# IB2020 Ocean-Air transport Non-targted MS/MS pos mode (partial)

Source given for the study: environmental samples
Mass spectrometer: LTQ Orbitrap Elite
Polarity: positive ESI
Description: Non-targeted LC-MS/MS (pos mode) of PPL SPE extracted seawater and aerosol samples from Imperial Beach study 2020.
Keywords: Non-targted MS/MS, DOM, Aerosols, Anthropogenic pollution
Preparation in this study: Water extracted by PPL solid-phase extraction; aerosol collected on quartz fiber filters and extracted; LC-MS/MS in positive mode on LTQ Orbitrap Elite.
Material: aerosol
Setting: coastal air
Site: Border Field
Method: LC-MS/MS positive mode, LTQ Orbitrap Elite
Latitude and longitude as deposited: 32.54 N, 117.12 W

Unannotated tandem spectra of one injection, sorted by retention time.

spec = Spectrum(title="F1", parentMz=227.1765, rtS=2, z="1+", mz_values=np.array([52.9028,63.9260,89.9868,100.1116,110.1441,127.0839,128.1654,141.9113,143.9480,177.9136,183.1468,190.9342,209.1642,227.1750]), intensity_values=np.array([27,26,26,635,30,26,26,32,26,29,28,26,428,999]))

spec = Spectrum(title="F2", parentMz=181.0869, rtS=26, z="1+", mz_values=np.array([76.9698,93.0698,103.8982,121.0642,121.1010,125.0597,135.0802,135.1167,139.0751,153.0549,153.0907,163.0752,163.1121,181.0859]), intensity_values=np.array([54,44,44,84,71,80,118,97,87,88,83,140,96,999]))

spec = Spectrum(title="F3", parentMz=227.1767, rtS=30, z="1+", mz_values=np.array([57.9271,57.9392,100.1116,101.9208,111.8733,133.0046,158.8562,199.0752,209.1644,227.1749]), intensity_values=np.array([25,28,671,25,27,32,30,61,391,999]))

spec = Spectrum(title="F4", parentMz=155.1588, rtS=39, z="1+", mz_values=np.array([91.0538,92.0601,109.0643,113.9633,121.0977,131.9737,155.1588]), intensity_values=np.array([154,256,15,16,738,22,999]))

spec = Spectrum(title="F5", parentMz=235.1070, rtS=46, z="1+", mz_values=np.array([111.0532,113.9633,131.9739,133.1008,147.1170,151.0387,175.0743,175.1116,189.0901,193.1229,217.0862,217.1224,217.1584,235.1067]), intensity_values=np.array([166,50,81,13,13,514,15,24,17,17,16,20,13,999]))

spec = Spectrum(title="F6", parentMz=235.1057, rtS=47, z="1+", mz_values=np.array([111.0531,113.9629,131.9737,151.0384,175.0753,175.1113,175.1477,189.0903,189.1635,193.1216,217.0848,217.1225,217.1593,235.1063]), intensity_values=np.array([202,33,51,513,20,20,14,16,14,16,18,22,15,999]))

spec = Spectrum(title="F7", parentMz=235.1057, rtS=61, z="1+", mz_values=np.array([111.0533,131.9739,151.0386,159.0719,161.0957,175.0755,175.1118,175.1478,179.1063,189.1274,207.0534,217.0864,217.1583,235.1062]), intensity_values=np.array([133,17,469,10,10,12,13,14,10,12,49,15,11,999]))

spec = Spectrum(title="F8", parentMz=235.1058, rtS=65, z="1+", mz_values=np.array([111.0532,119.0848,131.9734,151.0385,175.0747,179.1059,207.1018,217.0846,217.1211,217.1574,235.1061]), intensity_values=np.array([163,10,15,453,14,11,12,11,16,17,999]))

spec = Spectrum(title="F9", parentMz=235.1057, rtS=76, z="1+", mz_values=np.array([111.0531,113.9632,131.9734,151.0385,175.1119,175.1476,189.0900,193.1216,217.0862,217.1219,217.1584,235.1060]), intensity_values=np.array([163,12,16,465,18,12,12,13,19,15,13,999]))

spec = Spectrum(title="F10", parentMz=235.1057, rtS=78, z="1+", mz_values=np.array([111.0532,113.9625,131.9732,151.0386,175.0741,175.1109,175.1470,177.0894,193.0852,207.1003,217.0842,217.1209,217.1568,235.1063]), intensity_values=np.array([163,12,10,509,18,15,11,11,13,10,14,15,14,999]))

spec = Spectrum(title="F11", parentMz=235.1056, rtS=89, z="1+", mz_values=np.array([111.0531,113.9633,131.9740,151.0385,175.1113,175.1475,177.0915,189.0905,189.1263,217.1224,217.1579,235.1060]), intensity_values=np.array([172,10,14,472,15,10,12,12,11,14,21,999]))

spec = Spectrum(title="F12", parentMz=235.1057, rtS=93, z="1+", mz_values=np.array([111.0532,131.9735,151.0386,151.0745,161.0595,175.1119,179.1063,189.0901,189.1272,217.0865,217.1230,217.1595,235.1062]), intensity_values=np.array([180,14,458,11,12,17,12,11,14,17,20,12,999]))

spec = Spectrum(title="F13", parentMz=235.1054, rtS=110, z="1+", mz_values=np.array([111.0531,151.0385,179.1064,189.0905,189.1267,193.1211,207.0301,217.0137,217.1588,235.1061]), intensity_values=np.array([164,453,13,12,16,11,12,12,11,999]))

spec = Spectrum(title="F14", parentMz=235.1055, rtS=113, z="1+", mz_values=np.array([111.0532,151.0386,175.0752,175.1108,189.0541,189.1268,193.1214,217.0859,217.1223,217.1586,235.1061]), intensity_values=np.array([160,449,17,12,13,10,10,12,11,13,999]))

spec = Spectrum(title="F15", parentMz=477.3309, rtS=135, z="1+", mz_values=np.array([63.9685,72.0230,106.9484,117.1433,164.9067,249.1564,250.1598,251.1623,278.9970,290.9990,330.2948,355.8805,380.8254,444.7681]), intensity_values=np.array([34,33,34,32,34,725,999,695,34,35,32,32,36,33]))

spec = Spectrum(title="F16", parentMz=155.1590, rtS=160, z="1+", mz_values=np.array([91.0538,92.0600,93.0663,121.0977,155.1587]), intensity_values=np.array([160,287,16,743,999]))

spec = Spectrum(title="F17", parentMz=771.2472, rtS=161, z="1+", mz_values=np.array([370.0924,397.0653,398.0873,410.0774,427.1145,455.1082,514.1485,524.1271,534.1091,542.1399,553.1555,571.1662,581.1502,599.1600]), intensity_values=np.array([524,129,999,108,105,703,129,113,140,252,137,122,388,523]))

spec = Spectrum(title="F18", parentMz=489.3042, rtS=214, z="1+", mz_values=np.array([489.3042]), intensity_values=np.array([999]))

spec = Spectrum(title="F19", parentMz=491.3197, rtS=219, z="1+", mz_values=np.array([490.3072,491.3189]), intensity_values=np.array([102,999]))

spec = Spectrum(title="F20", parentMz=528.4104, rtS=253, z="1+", mz_values=np.array([111.8736,163.8096,210.1480,227.1737,273.1576,315.1020,331.3968,337.2103,354.2370,372.2372,447.1270,451.3253,473.3082,490.3029]), intensity_values=np.array([74,73,72,143,138,73,81,345,999,66,72,290,96,129]))

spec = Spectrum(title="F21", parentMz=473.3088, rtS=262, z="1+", mz_values=np.array([473.3083]), intensity_values=np.array([999]))

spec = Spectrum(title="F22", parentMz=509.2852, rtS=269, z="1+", mz_values=np.array([473.3081,474.3112,509.2845]), intensity_values=np.array([951,384,999]))

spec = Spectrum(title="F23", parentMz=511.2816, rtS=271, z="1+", mz_values=np.array([473.3083,474.3114,475.3141,511.2827]), intensity_values=np.array([759,200,105,999]))

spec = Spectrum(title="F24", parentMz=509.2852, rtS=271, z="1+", mz_values=np.array([55.9876,106.0948,121.9411,284.0917,296.3345,331.1197,470.7235,473.3077,474.3127,489.8817,509.2846]), intensity_values=np.array([18,24,18,22,22,20,21,739,163,20,999]))

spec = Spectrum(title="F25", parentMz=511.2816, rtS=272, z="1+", mz_values=np.array([473.3085,474.3125,475.3145,511.2830]), intensity_values=np.array([839,47,110,999]))

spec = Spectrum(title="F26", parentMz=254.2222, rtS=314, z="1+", mz_values=np.array([70.0649,97.9624,114.9540,117.9747,147.0934,181.0484,182.0527,209.1654,221.7623,230.8550,231.1429,236.1365,236.1656,238.9331]), intensity_values=np.array([397,369,360,419,433,706,999,650,384,449,444,578,841,415]))

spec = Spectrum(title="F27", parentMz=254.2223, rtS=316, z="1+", mz_values=np.array([89.8750,162.0914,180.1017,182.0140,209.1282,226.0897,236.0724,236.1646]), intensity_values=np.array([206,383,602,427,999,224,226,465]))

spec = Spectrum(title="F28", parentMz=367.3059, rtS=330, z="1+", mz_values=np.array([175.7997,209.0781,219.0291,221.1158,235.0701,237.1099,279.1562,307.1508,309.1301,309.1663,331.1878,335.1434,349.1615,349.1993]), intensity_values=np.array([282,365,707,301,261,459,582,446,299,261,288,627,999,777]))

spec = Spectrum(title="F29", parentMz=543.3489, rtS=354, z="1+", mz_values=np.array([337.1864,462.2686,467.3323,479.2959,499.3591,511.3219,543.3483]), intensity_values=np.array([24,60,33,373,42,999,728]))

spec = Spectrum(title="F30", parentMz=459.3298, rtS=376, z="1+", mz_values=np.array([62.0334,64.0170,70.0492,82.9836,89.0594,133.0853,188.0171,207.0983,210.1474,269.1556,273.1635,274.2174,417.0826,459.3289]), intensity_values=np.array([18,19,20,18,45,24,19,18,20,20,22,19,21,999]))

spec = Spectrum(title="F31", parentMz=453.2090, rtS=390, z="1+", mz_values=np.array([96.8756,135.0800,209.0771,209.1644,210.1480,265.1034,280.9890,302.1745,324.9793,326.2779,336.2278,435.3311,436.2479,453.2043]), intensity_values=np.array([14,84,49,40,36,20,14,33,45,30,49,182,53,999]))

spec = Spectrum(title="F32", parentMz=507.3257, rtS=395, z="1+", mz_values=np.array([99.0129,138.8774,230.9370,256.9542,265.2097,265.2335,293.1363,307.2081,420.9597,489.3071,507.3199]), intensity_values=np.array([37,40,41,37,40,42,67,299,40,61,999]))

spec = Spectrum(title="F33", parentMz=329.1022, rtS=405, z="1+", mz_values=np.array([232.0500,288.0775,306.0865,324.0970,329.1024]), intensity_values=np.array([53,149,999,783,107]))

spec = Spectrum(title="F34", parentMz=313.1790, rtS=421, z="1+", mz_values=np.array([95.0851,119.0851,157.1004,159.0799,171.1156,175.1110,185.0957,190.1220,197.0953,211.1107,267.1740,290.0934,295.1725,313.1762]), intensity_values=np.array([18,13,23,169,13,15,329,13,34,26,106,22,15,999]))

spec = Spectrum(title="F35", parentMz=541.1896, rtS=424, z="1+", mz_values=np.array([203.0789,247.0683,317.1101,335.1206,509.1629,541.1888]), intensity_values=np.array([8,35,62,152,113,999]))

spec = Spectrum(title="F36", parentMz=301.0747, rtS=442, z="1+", mz_values=np.array([147.9863,182.8462,187.0748,227.1071,240.2308,241.1219,255.1381,255.1738,269.0822,273.1104,279.0902,283.0736,283.1312,283.1699]), intensity_values=np.array([265,186,260,172,999,279,174,245,233,175,293,285,257,458]))

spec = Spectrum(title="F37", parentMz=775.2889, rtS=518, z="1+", mz_values=np.array([203.0784,247.0682,315.1305,345.1409,519.1830,551.2093,552.2120,569.2197,743.2599,775.2889]), intensity_values=np.array([37,214,30,400,115,999,21,187,27,280]))

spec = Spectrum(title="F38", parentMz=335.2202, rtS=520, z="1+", mz_values=np.array([119.0850,121.1009,123.0799,137.0954,151.1110,165.0904,175.0746,183.1010,193.0850,240.0200,241.0220,299.1992,317.2092,335.2174]), intensity_values=np.array([13,12,19,31,12,106,10,274,66,19,23,12,23,999]))

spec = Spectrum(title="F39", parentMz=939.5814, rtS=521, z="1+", mz_values=np.array([149.9925,197.1260,223.1050,264.0119,288.1728,339.2351,365.2139,397.2398,408.1216,507.3224,539.3499,565.3290,583.5412,739.4575]), intensity_values=np.array([37,53,94,31,35,176,999,659,32,50,793,860,32,99]))

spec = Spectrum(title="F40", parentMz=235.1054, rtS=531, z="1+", mz_values=np.array([111.0532,151.0387,152.0419,235.1055]), intensity_values=np.array([227,558,30,999]))

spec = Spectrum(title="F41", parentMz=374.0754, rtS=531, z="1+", mz_values=np.array([190.0040,200.0238,214.0390,232.0517,248.0449,274.0595,298.0956,302.0941,338.1637,352.1431,354.1586,356.1732,356.2621,372.1693]), intensity_values=np.array([63,61,62,105,204,61,61,59,265,332,999,205,66,210]))

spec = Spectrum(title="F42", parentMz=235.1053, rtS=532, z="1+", mz_values=np.array([111.0533,151.0387,235.1056]), intensity_values=np.array([168,440,999]))

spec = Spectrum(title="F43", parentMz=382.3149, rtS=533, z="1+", mz_values=np.array([51.0121,55.9200,58.0499,59.9977,62.0626,103.0748,127.1718,130.8619,175.1333,242.9124,273.0240]), intensity_values=np.array([55,61,50,59,55,999,75,68,75,84,67]))

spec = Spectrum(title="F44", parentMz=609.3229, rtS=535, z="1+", mz_values=np.array([50.0609,54.0161,72.9163,106.1267,159.1257,162.8694,195.0988,211.0941,218.9621,227.1249,246.1747,421.2186,437.2112,609.3207]), intensity_values=np.array([48,53,62,69,55,61,70,114,55,97,58,296,176,999]))

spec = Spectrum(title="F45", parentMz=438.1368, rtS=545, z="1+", mz_values=np.array([219.0563,233.0721,234.0861,274.1123,275.1200,327.0452,335.1703,354.0681,392.1046,397.1088,410.1155,415.1209,433.1320,438.1371]), intensity_values=np.array([35,79,40,41,80,44,36,55,118,94,752,999,929,222]))

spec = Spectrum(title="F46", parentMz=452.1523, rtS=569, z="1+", mz_values=np.array([219.0564,233.0718,247.0879,289.1351,312.0213,313.0292,349.1855,368.0834,406.1191,411.1239,424.1309,429.1360,447.1472,452.1526]), intensity_values=np.array([71,73,35,183,44,54,55,119,148,114,866,951,999,260]))

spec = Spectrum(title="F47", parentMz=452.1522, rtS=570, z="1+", mz_values=np.array([247.0890,289.1356,349.1853,350.1775,368.0850,406.1203,411.1247,424.1313,425.1331,429.1364,430.1381,447.1476,448.1467,452.1524]), intensity_values=np.array([36,60,40,54,35,111,98,461,77,999,204,763,257,248]))

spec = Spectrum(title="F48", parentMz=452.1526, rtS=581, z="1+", mz_values=np.array([219.0564,233.0735,289.1358,312.0231,313.0289,358.0634,368.0865,396.0979,406.1192,411.1283,424.1311,429.1363,447.1475,452.1505]), intensity_values=np.array([83,77,97,44,64,34,58,47,148,31,999,276,307,57]))

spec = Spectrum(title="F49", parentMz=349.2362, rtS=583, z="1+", mz_values=np.array([127.0748,165.0902,193.0851,197.1165,217.1576,221.1525,239.1785,257.1890,259.1680,273.1841,291.1948,299.1992,331.2261,349.2336]), intensity_values=np.array([600,541,452,696,240,297,234,957,327,313,220,473,442,999]))

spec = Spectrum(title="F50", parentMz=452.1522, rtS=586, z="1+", mz_values=np.array([205.0405,219.0576,289.1350,298.0072,299.0132,358.0631,368.0859,382.0836,386.0949,396.1002,406.1201,424.1310,429.1364,447.1473]), intensity_values=np.array([55,54,85,63,33,72,68,66,36,42,222,999,140,137]))

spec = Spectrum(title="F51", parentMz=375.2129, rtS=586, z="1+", mz_values=np.array([66.9917,95.0853,97.0647,109.1012,147.1165,149.0228,161.1323,189.1641,226.8986,329.2455,339.2483,357.2430,357.2779,375.2088]), intensity_values=np.array([6,8,10,12,6,10,6,9,6,7,7,9,15,999]))

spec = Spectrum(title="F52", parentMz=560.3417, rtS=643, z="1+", mz_values=np.array([205.4380]), intensity_values=np.array([999]))

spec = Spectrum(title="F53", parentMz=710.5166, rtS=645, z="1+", mz_values=np.array([407.4791,440.2054,441.2099,495.2640,496.2680,497.2715,533.7603,551.3217,552.3309,553.3337,562.4335,608.3912,609.3961,665.4503]), intensity_values=np.array([36,67,55,137,720,859,32,112,619,999,32,108,369,68]))

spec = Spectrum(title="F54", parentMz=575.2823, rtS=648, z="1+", mz_values=np.array([275.1605,455.3330,456.3368,495.3265,575.2817]), intensity_values=np.array([7,31,10,10,999]))

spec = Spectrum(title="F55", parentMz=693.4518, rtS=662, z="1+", mz_values=np.array([69.0449,189.1121,193.0849,211.0935,227.1271,249.1083,327.7718,377.6829,411.7780,437.2121,483.3655,505.3484,675.4076,693.4610]), intensity_values=np.array([26,37,26,242,107,32,18,19,20,260,69,530,69,999]))

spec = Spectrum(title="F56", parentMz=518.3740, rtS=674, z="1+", mz_values=np.array([305.1313,361.1916,417.2542,473.3167,518.3790]), intensity_values=np.array([37,999,792,244,407]))

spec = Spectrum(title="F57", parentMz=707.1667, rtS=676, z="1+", mz_values=np.array([149.0122,182.8456,194.8310,202.0129,211.0928,288.2684,301.1741,423.1942,478.3798,517.9941,519.3596,533.3790,545.2426,707.1661]), intensity_values=np.array([25,25,29,26,31,27,25,39,32,27,38,37,26,999]))

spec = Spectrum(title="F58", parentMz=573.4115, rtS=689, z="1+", mz_values=np.array([55.0807,67.8846,84.0783,85.8772,89.9081,135.1169,137.1304,151.1961,191.8944,216.8068,356.7643,385.1775,515.2608,573.4070]), intensity_values=np.array([11,12,11,18,11,13,11,11,11,11,13,17,246,999]))

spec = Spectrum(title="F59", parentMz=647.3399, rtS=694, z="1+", mz_values=np.array([391.2090,498.3472,517.3874,527.3892,528.3980,647.3383]), intensity_values=np.array([6,6,7,41,9,999]))

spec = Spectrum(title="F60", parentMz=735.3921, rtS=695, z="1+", mz_values=np.array([65.8961,117.1000,182.8503,342.7902,361.4391,371.1690,455.1196,556.4573,562.1227,562.2837,615.4394,627.6530,646.8710,735.3906]), intensity_values=np.array([6,5,5,6,6,8,6,5,6,6,20,8,6,999]))

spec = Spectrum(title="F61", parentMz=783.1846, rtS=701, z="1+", mz_values=np.array([59.0244,119.9744,227.2004,255.9467,270.9846,273.1794,361.6566,373.4498,527.3295,528.7440,555.2192,571.7637,611.3012,783.1841]), intensity_values=np.array([37,41,65,42,68,97,37,38,184,37,999,39,49,348]))

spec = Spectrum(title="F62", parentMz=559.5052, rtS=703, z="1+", mz_values=np.array([57.9115,67.9487,84.1183,87.8682,140.1078,159.9406,276.7876,278.1401,320.2733,378.0194,385.1727,400.1715,553.2809,559.4969]), intensity_values=np.array([14,14,17,16,16,15,15,16,17,15,36,17,15,999]))

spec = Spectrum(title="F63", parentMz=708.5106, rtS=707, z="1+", mz_values=np.array([68.9337,141.0514,144.1053,161.9753,167.0880,185.0256,314.1985,333.9228,439.2019,491.4853,495.2664,551.3320,607.3960]), intensity_values=np.array([31,33,38,35,42,33,32,34,113,37,999,964,344]))

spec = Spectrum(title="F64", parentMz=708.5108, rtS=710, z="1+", mz_values=np.array([125.8741,169.1768,227.1982,357.3540,383.2122,439.1627,495.2141,495.2722,513.2350,551.3336,568.7046,569.3011,607.3950,663.4297]), intensity_values=np.array([51,34,36,34,36,85,156,999,138,844,37,169,247,60]))

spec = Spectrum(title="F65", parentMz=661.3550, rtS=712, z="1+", mz_values=np.array([122.1152,146.8372,175.1680,197.1280,260.1583,351.0832,405.2220,424.0316,426.4878,449.8039,467.3683,489.3512,628.2468,661.3472]), intensity_values=np.array([31,31,32,35,31,30,68,37,36,37,36,200,31,999]))

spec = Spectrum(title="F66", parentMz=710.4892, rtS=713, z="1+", mz_values=np.array([199.1674,259.2400,276.2675,439.1990,479.2329,495.2647,496.2626,497.2421,535.2949,551.3204,553.3052,591.3574,609.3661,647.4194]), intensity_values=np.array([72,37,253,52,255,103,39,387,735,41,394,999,103,873]))

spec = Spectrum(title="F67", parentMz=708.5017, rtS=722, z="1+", mz_values=np.array([134.1365,141.1066,227.2006,283.2609,284.2672,285.2698,348.1999,439.2043,493.9906,495.2642,551.3261,607.3893,663.4465,694.1589]), intensity_values=np.array([29,36,79,110,57,33,30,73,30,919,999,291,64,31]))

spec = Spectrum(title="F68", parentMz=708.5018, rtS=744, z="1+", mz_values=np.array([98.0143,136.9080,172.9222,181.1565,345.9081,345.9486,439.2010,492.5856,495.2638,530.7499,551.3265,558.6954,607.3879,663.4468]), intensity_values=np.array([42,41,38,38,42,38,86,35,913,32,999,47,363,60]))

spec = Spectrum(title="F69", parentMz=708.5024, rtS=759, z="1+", mz_values=np.array([66.9982,78.0799,92.9197,104.8988,216.8559,227.1989,439.2032,495.2638,541.1260,551.3267,607.3871,634.4326,663.4506,699.8857]), intensity_values=np.array([35,35,35,32,36,46,87,948,41,999,334,34,57,35]))

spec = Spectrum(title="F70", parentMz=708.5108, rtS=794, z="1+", mz_values=np.array([68.8792,76.1002,88.0071,159.8248,253.9335,397.7588,439.2035,481.2177,495.2640,551.3265,607.3892,610.0148,629.5814,641.1263]), intensity_values=np.array([38,40,39,35,37,39,98,42,999,913,274,37,38,37]))

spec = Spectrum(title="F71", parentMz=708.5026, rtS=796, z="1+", mz_values=np.array([67.8890,92.0781,132.8873,164.9237,215.1222,361.2460,439.2010,445.9938,451.7834,495.2640,551.3265,555.1108,607.3888,609.1750]), intensity_values=np.array([37,37,38,35,37,38,91,34,35,999,983,34,348,36]))

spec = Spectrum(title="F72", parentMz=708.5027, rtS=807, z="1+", mz_values=np.array([79.9730,162.9452,341.9588,376.7442,405.7957,439.1992,495.2644,551.3259,607.3911,668.9304]), intensity_values=np.array([43,39,47,48,48,117,966,999,430,41]))

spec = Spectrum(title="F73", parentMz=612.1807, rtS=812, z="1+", mz_values=np.array([91.0570,167.0550,239.0943,240.0948,241.0912,285.0088,299.0611,300.0614,301.0583,355.0686,356.0686,357.0670,375.0775,420.9944]), intensity_values=np.array([400,265,548,163,223,202,341,158,365,576,369,999,218,187]))

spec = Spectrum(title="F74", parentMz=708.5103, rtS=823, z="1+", mz_values=np.array([65.9940,79.8705,195.0508,307.2037,368.6562,495.2637,551.3261,607.3853,643.2046,663.4439,684.9887]), intensity_values=np.array([38,32,58,44,37,999,967,419,39,76,37]))

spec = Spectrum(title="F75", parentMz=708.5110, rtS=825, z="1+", mz_values=np.array([65.0144,78.0138,94.9602,152.1109,157.8235,185.9807,439.1988,495.2637,527.2506,551.3269,572.2269,607.3882,650.4295,663.4335]), intensity_values=np.array([48,34,31,35,34,32,93,919,37,999,37,315,50,75]))

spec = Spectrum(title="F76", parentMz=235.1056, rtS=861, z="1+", mz_values=np.array([111.0531,113.9633,131.9731,151.0384,211.9274,217.1229,226.8925,235.1056]), intensity_values=np.array([200,15,23,496,13,11,15,999]))

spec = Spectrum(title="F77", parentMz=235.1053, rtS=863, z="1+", mz_values=np.array([111.0530,113.9634,131.9740,151.0384,175.1476,211.9266,217.1586,229.9291,235.1055]), intensity_values=np.array([173,14,24,480,10,10,13,12,999]))

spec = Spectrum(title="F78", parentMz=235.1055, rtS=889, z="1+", mz_values=np.array([111.0531,131.9736,151.0384,175.0744,207.0531,211.9273,217.1222,217.1593,235.1056]), intensity_values=np.array([175,14,479,11,10,14,12,13,999]))

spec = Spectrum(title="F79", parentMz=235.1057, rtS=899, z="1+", mz_values=np.array([111.0531,151.0384,179.1051,207.0528,217.1573,235.1056]), intensity_values=np.array([156,472,10,10,15,999]))

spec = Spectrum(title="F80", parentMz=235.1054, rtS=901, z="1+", mz_values=np.array([111.0530,151.0383,235.1053]), intensity_values=np.array([164,453,999]))
